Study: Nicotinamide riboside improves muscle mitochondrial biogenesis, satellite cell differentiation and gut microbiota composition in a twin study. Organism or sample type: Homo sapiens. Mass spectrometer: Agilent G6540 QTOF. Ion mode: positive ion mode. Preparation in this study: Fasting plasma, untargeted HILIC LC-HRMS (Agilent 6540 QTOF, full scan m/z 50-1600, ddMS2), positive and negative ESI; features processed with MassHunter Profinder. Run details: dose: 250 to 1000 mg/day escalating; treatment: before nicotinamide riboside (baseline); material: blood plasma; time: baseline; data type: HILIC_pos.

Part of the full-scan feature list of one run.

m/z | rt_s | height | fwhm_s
203.139 | 305 | 5.7e2 | 5
237.232 | 305 | 5.2e2 | 6
204.123 | 305 | 4.7e2 | 12
226.951 | 306 | 2.1e3 | 5
338.342 | 306 | 1.8e3 | 14
424.364 | 306 | 1.4e3 | 26
364.342 | 306 | 9.1e2 | 18
250.179 | 306 | 6.7e2 | 4
281.196 | 306 | 6.6e2 | 4
242.223 | 306 | 5.8e2 | 9
537.537 | 306 | 5.4e2 | 6
378.321 | 306 | 4.4e2 | 5
180.050 | 306 | 2.2e3 | 4
241.155 | 306 | 1.7e3 | 23
360.323 | 306 | 1.0e3 | 4
663.457 | 306 | 5.9e2 | 21
157.170 | 306 | 5.1e2 | 10
59.060 | 306 | 4.3e2 | 5
131.163 | 306 | 3.8e2 | 5
140.069 | 307 | 1.8e3 | 4
298.026 | 307 | 1.2e3 | 2
111.092 | 307 | 4.7e2 | 9
55.055 | 307 | 1.5e3 | 2
216.923 | 307 | 1.4e3 | 9
196.023 | 307 | 4.8e2 | 5
230.038 | 307 | 3.9e2 | 2
60.080 | 308 | 1.1e3 | 4
431.984 | 308 | 6.3e2 | 3
228.022 | 309 | 1.9e3 | 2
430.162 | 309 | 1.8e3 | 5
433.055 | 309 | 1.5e3 | 2
359.125 | 309 | 1.4e3 | 5
294.940 | 309 | 1.3e3 | 6
200.069 | 309 | 1.2e3 | 2
363.997 | 309 | 1.1e3 | 3
217.994 | 309 | 1.1e3 | 3
362.925 | 309 | 1.0e3 | 9
103.039 | 309 | 9.9e2 | 3
491.011 | 309 | 9.3e2 | 2
355.038 | 309 | 8.3e2 | 2
219.990 | 309 | 5.5e2 | 2
501.039 | 309 | 5.0e2 | 2
423.026 | 309 | 4.4e2 | 3
421.956 | 309 | 3.9e2 | 2
154.027 | 309 | 2.3e3 | 3
284.909 | 309 | 7.9e2 | 9
501.198 | 309 | 4.8e2 | 4
615.488 | 309 | 4.6e2 | 7
386.124 | 310 | 9.3e2 | 4
219.026 | 310 | 8.3e2 | 4
170.129 | 310 | 5.8e2 | 15
425.366 | 310 | 5.3e2 | 12
334.137 | 310 | 4.1e2 | 10
472.174 | 310 | 4.0e2 | 4
541.449 | 310 | 3.8e2 | 32
160.108 | 310 | 8.0e2 | 3
208.133 | 310 | 6.2e2 | 37
226.157 | 310 | 5.0e2 | 3
688.519 | 310 | 4.1e2 | 10
228.197 | 311 | 1.1e3 | 4
136.043 | 311 | 7.2e2 | 3
146.081 | 311 | 6.5e2 | 4
600.467 | 311 | 4.7e2 | 10
225.134 | 311 | 4.6e2 | 6
679.506 | 311 | 4.3e2 | 6
82.944 | 312 | 5.6e2 | 9
450.318 | 312 | 4.0e2 | 10
173.079 | 312 | 9.8e2 | 13
227.175 | 312 | 8.6e2 | 10
174.124 | 312 | 7.3e2 | 15
237.234 | 312 | 4.8e2 | 10
309.224 | 312 | 4.0e2 | 9
452.394 | 313 | 1.3e3 | 95
537.534 | 313 | 5.8e2 | 9
707.489 | 313 | 5.0e2 | 7
266.220 | 313 | 4.9e2 | 6
213.196 | 313 | 4.8e2 | 7
708.496 | 313 | 4.8e2 | 2
196.127 | 313 | 4.6e2 | 7
319.282 | 313 | 4.4e2 | 7
565.567 | 313 | 3.9e2 | 10
664.459 | 313 | 4.7e2 | 15
89.060 | 313 | 4.7e2 | 14
281.196 | 313 | 3.9e2 | 6
111.055 | 314 | 5.2e2 | 6
114.065 | 314 | 4.6e2 | 6
226.183 | 314 | 4.1e2 | 5
333.298 | 314 | 4.0e2 | 4
129.102 | 315 | 7.9e2 | 6
156.114 | 315 | 5.5e2 | 19
336.313 | 315 | 5.5e2 | 10
272.234 | 315 | 5.1e2 | 12
391.284 | 315 | 1.2e3 | 10
351.330 | 315 | 5.0e2 | 7
212.146 | 316 | 9.8e2 | 25
245.162 | 316 | 8.0e2 | 4
429.241 | 316 | 4.2e2 | 7
702.537 | 316 | 3.8e2 | 9
220.031 | 317 | 6.3e2 | 3
450.319 | 317 | 6.0e2 | 4
